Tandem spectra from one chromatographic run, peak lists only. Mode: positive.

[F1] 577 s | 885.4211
{608.254, 1000}  {609.256, 229}  {649.280, 118}  {650.283, 30}

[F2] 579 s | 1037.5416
{760.373, 1000}  {608.254, 760}  {742.363, 694}  {761.377, 234}  {518.207, 198}  {649.280, 198}  {671.314, 196}  {609.257, 190}  {743.366, 176}  {689.323, 147}  {529.199, 130}  {513.165, 103}  {416.139, 103}  {444.134, 98}  {650.281, 95}  {545.195, 90}  {542.207, 73}  {528.191, 47}  {783.388, 46}  {445.099, 45}  {672.316, 45}  {417.074, 44}  {483.208, 43}  {546.199, 41}  {690.326, 38}  {712.340, 38}  {459.118, 36}  {669.298, 36}

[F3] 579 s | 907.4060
{907.403, 1000}  {282.146, 430}  {613.232, 204}  {299.149, 196}  {298.141, 183}  {280.131, 81}  {608.254, 69}  {614.235, 43}  {283.150, 41}  {323.173, 36}  {372.087, 33}  {631.243, 25}  {583.185, 20}  {300.153, 19}  {340.175, 16}  {609.255, 16}

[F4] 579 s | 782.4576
{278.175, 1000}  {184.073, 729}  {279.178, 104}  {86.096, 70}  {140.034, 37}  {125.000, 31}

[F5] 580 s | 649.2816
{608.254, 1000}  {649.281, 203}  {609.257, 191}

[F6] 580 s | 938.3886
{679.230, 1000}  {661.220, 594}  {938.381, 196}  {680.233, 188}  {662.223, 116}  {702.246, 94}

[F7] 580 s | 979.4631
{608.254, 1000}  {649.281, 275}  {609.257, 261}  {650.283, 81}  {701.282, 53}  {306.279, 37}

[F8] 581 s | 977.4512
{608.254, 1000}  {700.279, 576}  {649.281, 279}  {609.257, 199}  {606.259, 169}  {741.307, 155}  {701.282, 135}  {650.283, 66}  {647.285, 54}  {607.262, 53}  {742.310, 36}

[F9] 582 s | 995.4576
{608.254, 1000}  {649.280, 207}  {609.256, 172}  {650.283, 43}

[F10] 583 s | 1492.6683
{608.253, 1000}  {940.346, 462}  {609.255, 332}  {941.348, 255}  {649.279, 213}  {1492.668, 198}  {650.281, 75}

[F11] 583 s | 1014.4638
{608.254, 1000}  {649.280, 258}  {609.256, 193}  {650.283, 60}

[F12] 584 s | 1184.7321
{608.254, 1000}  {609.256, 293}  {649.280, 285}  {650.283, 85}  {610.258, 43}

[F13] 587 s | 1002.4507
{608.254, 1000}  {609.256, 505}  {1002.447, 330}  {649.280, 252}  {650.284, 126}  {299.149, 87}  {610.259, 60}  {282.146, 54}

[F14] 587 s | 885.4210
{608.254, 1000}  {609.256, 206}  {649.280, 116}

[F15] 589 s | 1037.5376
{760.373, 1000}  {742.363, 718}  {608.254, 661}  {761.376, 224}  {743.366, 167}  {671.315, 163}  {609.257, 162}  {649.280, 161}  {518.208, 144}  {689.324, 133}  {529.199, 124}  {416.139, 96}  {513.166, 90}  {444.135, 83}  {650.282, 76}  {545.195, 76}  {783.388, 51}  {542.207, 44}  {528.191, 41}  {546.203, 39}  {417.073, 39}  {690.329, 39}  {459.120, 38}  {672.316, 38}  {819.354, 36}  {669.296, 35}  {712.339, 34}  {483.213, 33}

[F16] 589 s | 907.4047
{907.403, 1000}  {282.146, 443}  {613.233, 211}  {299.149, 204}  {298.141, 185}  {280.131, 83}  {608.255, 68}  {283.150, 43}  {614.236, 41}  {323.173, 37}  {372.087, 35}  {300.153, 25}  {631.243, 24}  {583.184, 22}  {340.175, 16}  {609.257, 15}

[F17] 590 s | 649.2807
{608.254, 1000}  {649.280, 231}  {609.256, 212}

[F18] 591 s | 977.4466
{608.254, 1000}  {700.279, 548}  {649.281, 289}  {609.256, 184}  {741.306, 153}  {701.282, 118}  {606.259, 118}  {650.283, 57}  {742.311, 34}  {607.262, 33}

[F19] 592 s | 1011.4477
{1011.448, 1000}  {619.285, 539}  {793.353, 430}  {532.181, 171}  {617.270, 158}  {775.342, 132}  {393.169, 124}  {620.288, 116}  {603.292, 100}  {794.355, 99}  {601.275, 84}  {618.284, 81}  {550.192, 80}  {392.162, 77}  {514.171, 76}  {193.086, 69}  {608.255, 68}  {533.187, 64}  {582.257, 47}  {614.246, 46}  {750.273, 45}  {792.357, 43}  {751.278, 37}  {609.258, 34}  {260.164, 34}  {776.343, 33}  {175.075, 28}  {551.197, 27}

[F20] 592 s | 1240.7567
{608.254, 1000}  {649.280, 304}  {609.256, 174}  {650.283, 57}

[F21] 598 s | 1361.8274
{608.254, 1000}  {922.608, 322}  {649.280, 286}  {609.256, 183}  {923.611, 105}  {650.282, 57}  {874.586, 49}  {413.152, 37}  {392.139, 30}

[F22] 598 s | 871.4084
{594.239, 1000}  {608.254, 631}  {609.256, 350}  {635.264, 273}  {595.241, 214}  {649.281, 161}  {650.284, 111}  {610.259, 90}  {636.268, 68}  {278.175, 65}  {119.086, 39}  {612.245, 31}  {651.286, 30}

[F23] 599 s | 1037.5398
{760.373, 1000}  {742.363, 699}  {608.254, 643}  {761.376, 218}  {649.280, 162}  {518.207, 154}  {671.314, 154}  {743.366, 147}  {689.324, 136}  {609.256, 135}  {529.199, 118}  {416.139, 90}  {545.195, 87}  {444.134, 79}  {513.163, 72}  {650.281, 60}  {542.207, 48}  {152.070, 48}  {783.391, 40}  {669.295, 35}  {459.119, 34}  {417.070, 33}  {334.109, 31}  {483.210, 30}  {528.194, 30}

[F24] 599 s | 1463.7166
{579.300, 1000}  {608.253, 617}  {1463.714, 486}  {929.404, 198}  {911.393, 166}  {580.303, 148}  {649.279, 143}  {609.255, 87}  {930.407, 41}  {912.396, 38}

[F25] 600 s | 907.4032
{907.403, 1000}  {282.146, 346}  {299.149, 165}  {613.233, 157}  {298.141, 150}  {280.131, 64}  {608.254, 58}  {614.236, 39}  {283.150, 33}  {323.173, 27}  {372.087, 24}  {631.242, 20}  {583.185, 16}  {300.152, 16}  {609.257, 15}  {340.176, 12}

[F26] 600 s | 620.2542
{579.301, 1000}  {580.304, 171}  {260.165, 120}  {620.252, 81}  {597.312, 70}

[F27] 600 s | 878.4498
{878.449, 1000}  {579.301, 475}  {580.304, 104}  {597.311, 15}

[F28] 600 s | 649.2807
{608.254, 1000}  {649.281, 247}  {609.257, 195}

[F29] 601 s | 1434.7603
{579.300, 1000}  {1434.760, 168}  {580.303, 128}  {620.326, 33}

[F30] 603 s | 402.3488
{137.060, 1000}  {177.091, 990}  {402.349, 765}  {138.068, 537}  {136.052, 347}  {150.068, 216}  {163.076, 107}  {178.094, 82}  {191.107, 74}  {83.086, 64}  {69.070, 46}  {71.086, 46}  {57.070, 44}  {97.101, 44}  {149.060, 42}  {139.039, 35}  {192.113, 34}

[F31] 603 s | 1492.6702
{608.253, 1000}  {940.346, 550}  {1492.668, 360}  {649.279, 197}  {609.255, 150}  {941.348, 113}  {939.356, 38}  {606.255, 35}  {650.282, 33}

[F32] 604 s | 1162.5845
{608.254, 1000}  {649.280, 241}  {609.256, 205}  {650.285, 52}  {606.262, 48}

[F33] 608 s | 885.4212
{608.254, 1000}  {609.256, 234}  {649.280, 135}  {650.283, 34}

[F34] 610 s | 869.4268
{608.254, 1000}  {649.281, 244}  {609.257, 189}  {869.422, 79}  {650.281, 43}

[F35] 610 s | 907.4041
{907.403, 1000}  {282.147, 445}  {613.233, 234}  {299.149, 209}  {298.141, 187}  {280.131, 84}  {608.253, 74}  {614.237, 53}  {283.150, 42}  {323.172, 41}  {372.086, 31}  {631.245, 25}  {583.184, 22}  {609.256, 21}  {300.154, 21}  {340.176, 17}  {649.281, 15}

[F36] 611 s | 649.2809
{608.254, 1000}  {649.281, 239}  {609.257, 217}

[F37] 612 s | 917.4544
{608.254, 1000}  {649.280, 281}  {609.256, 225}  {309.279, 200}  {650.284, 83}  {640.279, 69}  {310.281, 38}

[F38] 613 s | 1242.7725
{608.254, 1000}  {649.280, 336}  {609.257, 269}  {650.283, 101}

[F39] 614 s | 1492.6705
{608.253, 1000}  {1492.667, 526}  {940.345, 508}  {649.279, 202}  {609.255, 126}  {941.347, 84}  {939.355, 37}  {606.256, 36}  {650.281, 32}

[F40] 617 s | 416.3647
{151.075, 1000}  {416.365, 545}  {191.107, 271}  {150.068, 261}  {152.083, 96}  {134.096, 57}  {164.083, 42}  {177.091, 42}  {58.065, 41}  {393.132, 35}  {370.116, 30}

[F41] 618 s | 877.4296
{877.427, 1000}  {81.070, 27}  {95.085, 20}  {597.494, 20}  {629.957, 15}  {282.901, 14}  {203.160, 14}  {456.459, 14}  {94.936, 12}

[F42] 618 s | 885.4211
{608.254, 1000}  {609.256, 219}  {649.280, 143}  {650.283, 36}

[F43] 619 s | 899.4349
{622.269, 1000}  {608.254, 572}  {663.295, 258}  {623.272, 234}  {649.281, 163}  {609.256, 126}  {664.299, 78}  {650.285, 41}

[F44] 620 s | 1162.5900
{608.254, 1000}  {649.281, 245}  {609.256, 187}  {650.281, 54}  {1141.897, 41}

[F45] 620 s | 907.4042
{907.403, 1000}  {282.147, 354}  {613.233, 173}  {299.149, 165}  {298.141, 160}  {280.131, 68}  {608.254, 60}  {614.236, 45}  {283.150, 35}  {323.173, 33}  {372.087, 28}  {631.244, 24}  {300.153, 19}  {583.185, 18}  {340.175, 16}  {609.257, 16}

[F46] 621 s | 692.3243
{608.254, 1000}  {609.255, 250}  {649.281, 244}  {278.175, 100}  {650.284, 78}  {606.256, 45}  {279.179, 44}  {117.055, 36}  {626.263, 30}

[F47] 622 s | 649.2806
{608.254, 1000}  {649.281, 234}  {609.257, 191}

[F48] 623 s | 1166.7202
{608.254, 1000}  {649.280, 296}  {609.255, 146}  {650.283, 50}

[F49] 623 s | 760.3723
{184.073, 1000}  {760.373, 355}  {608.254, 328}  {529.199, 208}  {671.314, 157}  {689.324, 104}  {609.258, 103}  {545.197, 93}  {649.282, 81}  {86.096, 71}  {334.110, 66}  {416.140, 57}  {672.317, 51}  {712.340, 44}  {742.363, 42}  {518.211, 39}  {483.204, 37}  {570.227, 37}  {214.108, 37}  {433.216, 37}  {650.284, 37}  {530.203, 34}

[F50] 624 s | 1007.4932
{608.254, 1000}  {649.280, 281}  {609.257, 192}  {650.284, 56}

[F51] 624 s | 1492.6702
{608.253, 1000}  {940.346, 562}  {1492.668, 407}  {649.279, 204}  {609.255, 137}  {941.347, 99}  {939.356, 40}  {606.256, 35}  {650.282, 30}

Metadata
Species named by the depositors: Alternaria
Instrument: Q Exactive
Extract: ethyl acetate
Time: 3 weeks
Material: fungal culture extract
Method: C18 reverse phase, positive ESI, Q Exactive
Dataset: Chemical and Genetic Fungal Diversity
